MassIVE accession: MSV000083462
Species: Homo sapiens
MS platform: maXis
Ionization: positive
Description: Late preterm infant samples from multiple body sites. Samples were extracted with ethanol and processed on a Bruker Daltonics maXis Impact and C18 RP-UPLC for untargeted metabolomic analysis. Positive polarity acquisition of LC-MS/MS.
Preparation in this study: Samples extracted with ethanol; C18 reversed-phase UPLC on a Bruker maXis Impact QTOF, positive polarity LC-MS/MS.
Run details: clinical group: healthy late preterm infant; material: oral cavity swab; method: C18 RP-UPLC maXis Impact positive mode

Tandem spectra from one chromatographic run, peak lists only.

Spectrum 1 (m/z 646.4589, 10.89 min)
115.077,"48"
115.965,"53"
117.091,"65"
213.932,"69"
231.943,"100"
236.951,"55"
254.959,"53"
337.108,"75"
351.226,"50"
380.247,"93"
389.251,"71"
409.267,"84"
438.292,"86"
447.294,"92"
505.335,"80"
563.383,"83"
621.422,"100"
622.427,"49"

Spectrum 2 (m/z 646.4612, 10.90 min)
117.092,"90"
175.134,"60"
231.944,"50"
233.938,"37"
313.199,"36"
380.249,"50"
389.254,"63"
409.267,"82"
409.778,"39"
438.291,"80"
447.294,"100"
467.311,"65"
496.332,"38"
496.832,"39"
505.340,"79"
561.362,"38"
563.379,"79"
621.421,"100"

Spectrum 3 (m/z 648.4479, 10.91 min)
115.076,"3"
117.092,"6"
175.134,"4"
231.942,"4"
254.958,"4"
337.106,"11"
351.229,"3"
380.248,"4"
389.254,"8"
409.272,"5"
438.293,"5"
447.296,"8"
467.313,"7"
496.340,"4"
505.337,"7"
563.380,"8"
621.421,"6"
648.447,"100"

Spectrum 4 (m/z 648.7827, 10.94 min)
117.092,"9"
186.125,"5"
313.200,"7"
337.105,"7"
380.247,"6"
389.254,"10"
409.270,"9"
409.770,"5"
438.291,"12"
447.294,"15"
467.310,"8"
467.813,"5"
496.334,"8"
505.336,"9"
563.378,"10"
621.422,"11"
622.422,"5"
648.782,"100"

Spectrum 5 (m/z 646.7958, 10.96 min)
117.091,"58"
175.133,"43"
186.125,"28"
313.201,"33"
351.229,"36"
371.242,"34"
380.249,"56"
389.252,"79"
409.270,"52"
438.289,"59"
447.295,"100"
448.298,"28"
467.313,"53"
467.813,"33"
496.332,"41"
505.337,"86"
563.379,"80"
621.423,"88"

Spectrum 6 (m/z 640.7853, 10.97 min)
115.076,"36"
117.092,"80"
157.124,"32"
175.133,"57"
313.198,"33"
351.229,"29"
380.249,"48"
389.252,"76"
409.269,"56"
409.773,"37"
438.290,"69"
447.295,"100"
467.311,"60"
467.812,"31"
496.330,"49"
505.337,"77"
563.380,"52"
621.422,"54"

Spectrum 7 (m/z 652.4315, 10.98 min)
174.071,"8"
203.094,"11"
209.032,"7"
232.114,"11"
249.062,"12"
307.106,"10"
337.106,"21"
365.148,"12"
481.236,"6"
505.338,"10"
539.274,"7"
563.380,"10"
621.424,"8"
648.449,"13"
648.783,"89"
649.115,"100"
649.453,"43"
649.786,"14"

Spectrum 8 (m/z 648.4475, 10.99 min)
117.092,"5"
175.133,"3"
313.201,"4"
351.228,"3"
380.248,"4"
389.252,"7"
409.270,"6"
438.289,"6"
438.793,"3"
447.295,"9"
448.300,"3"
467.310,"5"
496.334,"4"
505.338,"9"
525.353,"3"
563.378,"6"
621.420,"8"
648.448,"100"

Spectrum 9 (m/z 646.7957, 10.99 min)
117.092,"57"
175.134,"46"
313.200,"32"
351.228,"29"
371.241,"32"
380.248,"57"
389.252,"88"
409.268,"53"
409.773,"32"
438.291,"62"
447.297,"100"
467.310,"58"
496.334,"46"
505.338,"83"
525.354,"34"
563.380,"66"
564.382,"30"
621.424,"85"

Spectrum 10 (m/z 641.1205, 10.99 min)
117.092,"77"
157.105,"31"
175.134,"46"
233.176,"43"
351.226,"28"
380.249,"50"
389.253,"75"
409.270,"50"
409.773,"28"
438.293,"65"
438.794,"31"
447.294,"100"
467.313,"60"
467.812,"30"
496.334,"46"
505.337,"80"
563.379,"54"
621.423,"47"

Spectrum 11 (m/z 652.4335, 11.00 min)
174.073,"19"
203.094,"15"
209.034,"10"
232.115,"17"
249.064,"12"
307.106,"12"
337.106,"20"
365.142,"9"
447.296,"9"
505.338,"10"
539.276,"10"
563.380,"9"
621.425,"11"
648.450,"14"
648.781,"93"
649.117,"100"
649.452,"56"
649.787,"18"

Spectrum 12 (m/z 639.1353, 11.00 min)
117.092,"70"
175.133,"46"
233.174,"30"
313.200,"33"
380.249,"52"
389.253,"73"
409.269,"53"
409.773,"35"
438.291,"75"
438.793,"40"
447.294,"100"
467.314,"59"
467.817,"33"
496.334,"51"
505.338,"66"
525.354,"32"
563.378,"45"
621.421,"48"

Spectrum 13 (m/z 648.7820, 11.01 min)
117.092,"7"
175.133,"5"
186.126,"4"
331.211,"5"
337.106,"6"
380.248,"10"
389.254,"12"
409.271,"11"
438.291,"10"
438.792,"5"
447.295,"16"
467.312,"9"
496.333,"7"
505.339,"12"
525.354,"5"
563.379,"11"
621.424,"12"
648.782,"100"

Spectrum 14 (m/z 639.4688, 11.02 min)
117.091,"72"
175.133,"56"
233.176,"33"
313.200,"36"
351.227,"35"
380.249,"64"
389.253,"72"
409.271,"79"
438.291,"72"
438.794,"39"
447.294,"100"
467.312,"57"
467.813,"33"
496.332,"35"
505.337,"71"
506.340,"28"
563.377,"46"
621.424,"37"

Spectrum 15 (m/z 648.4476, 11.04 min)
117.092,"4"
175.134,"3"
313.200,"3"
380.248,"5"
389.252,"7"
409.270,"6"
438.291,"6"
438.792,"3"
447.295,"8"
467.312,"5"
467.812,"3"
496.333,"4"
505.337,"7"
525.355,"3"
563.381,"6"
621.423,"7"
622.428,"3"
648.448,"100"

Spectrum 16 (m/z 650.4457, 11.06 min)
648.113,"90"
648.448,"100"
648.783,"58"

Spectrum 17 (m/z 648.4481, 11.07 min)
117.092,"5"
175.134,"4"
313.200,"3"
351.226,"3"
371.242,"3"
380.248,"4"
389.253,"7"
409.269,"6"
438.291,"5"
438.793,"3"
447.295,"10"
467.314,"5"
496.334,"4"
505.337,"7"
563.377,"6"
621.424,"7"
622.424,"3"
648.447,"100"

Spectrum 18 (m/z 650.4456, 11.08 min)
648.113,"88"
648.448,"100"
648.781,"58"

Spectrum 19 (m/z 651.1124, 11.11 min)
337.106,"5"
648.113,"96"
648.447,"100"
648.782,"69"
649.116,"28"
649.451,"9"

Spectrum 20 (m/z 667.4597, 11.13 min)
117.091,"6"
157.122,"4"
175.134,"4"
186.126,"4"
380.248,"4"
389.251,"9"
409.270,"5"
438.294,"5"
445.277,"4"
447.299,"10"
467.315,"6"
496.335,"5"
505.335,"8"
554.377,"5"
563.378,"8"
619.406,"4"
621.419,"6"
667.459,"100"

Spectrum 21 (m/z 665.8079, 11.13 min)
115.076,"84"
117.092,"66"
157.103,"48"
175.132,"61"
233.177,"43"
351.228,"51"
380.249,"70"
389.258,"64"
409.269,"69"
438.290,"48"
447.293,"92"
467.309,"51"
496.331,"56"
505.336,"100"
563.379,"67"
619.409,"43"
621.420,"52"
663.467,"52"

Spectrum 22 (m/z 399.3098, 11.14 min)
115.964,"14"
116.974,"7"
117.961,"10"
133.974,"11"
379.321,"5"
399.311,"100"

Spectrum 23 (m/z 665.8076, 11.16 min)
115.076,"58"
117.091,"69"
157.104,"55"
175.133,"54"
186.126,"52"
233.174,"50"
380.248,"64"
389.253,"84"
409.272,"81"
438.289,"84"
445.280,"57"
447.295,"100"
467.313,"69"
496.337,"72"
505.336,"90"
525.354,"62"
563.379,"95"
621.422,"86"

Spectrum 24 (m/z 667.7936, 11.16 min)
115.076,"4"
117.091,"5"
175.134,"4"
186.124,"4"
233.176,"4"
380.250,"5"
389.254,"7"
409.270,"6"
409.769,"4"
438.291,"8"
447.298,"9"
467.312,"6"
467.811,"4"
496.334,"6"
505.334,"7"
563.380,"6"
621.417,"7"
667.795,"100"

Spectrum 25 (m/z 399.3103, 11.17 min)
115.964,"10"
116.972,"11"
117.959,"7"
133.975,"13"
379.312,"6"
397.327,"6"
399.310,"100"

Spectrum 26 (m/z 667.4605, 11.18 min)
115.075,"4"
117.092,"6"
175.133,"6"
186.125,"4"
371.242,"4"
380.249,"5"
389.253,"7"
409.269,"7"
438.292,"8"
447.294,"11"
467.312,"7"
467.812,"4"
496.335,"5"
505.337,"9"
525.356,"4"
563.381,"6"
621.420,"7"
667.460,"100"

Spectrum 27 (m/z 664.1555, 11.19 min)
117.092,"69"
175.134,"55"
233.176,"38"
371.242,"47"
380.247,"66"
389.253,"77"
409.269,"62"
409.771,"39"
438.290,"69"
438.791,"39"
447.295,"100"
467.311,"73"
467.815,"37"
496.334,"51"
505.337,"86"
525.352,"41"
563.378,"84"
621.422,"77"

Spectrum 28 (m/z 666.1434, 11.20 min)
99.081,"33"
117.092,"60"
175.134,"50"
233.176,"32"
351.226,"30"
380.249,"60"
389.251,"81"
409.269,"58"
438.292,"60"
447.295,"100"
467.311,"65"
467.816,"34"
496.332,"56"
505.336,"90"
525.357,"37"
563.381,"72"
621.422,"73"
622.421,"29"

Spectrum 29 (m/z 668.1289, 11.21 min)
117.092,"8"
175.133,"6"
186.125,"6"
313.201,"6"
380.247,"8"
389.254,"10"
409.267,"9"
438.292,"10"
438.791,"6"
447.294,"14"
467.310,"8"
467.815,"5"
496.333,"9"
505.339,"10"
525.354,"7"
563.380,"10"
621.421,"11"
668.129,"100"

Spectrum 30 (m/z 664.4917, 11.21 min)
117.092,"61"
175.133,"68"
233.176,"38"
313.201,"33"
371.242,"39"
380.247,"43"
389.251,"83"
409.269,"75"
438.290,"71"
447.295,"100"
467.314,"64"
467.814,"39"
496.333,"57"
496.836,"34"
505.337,"87"
525.354,"35"
563.377,"82"
621.421,"90"
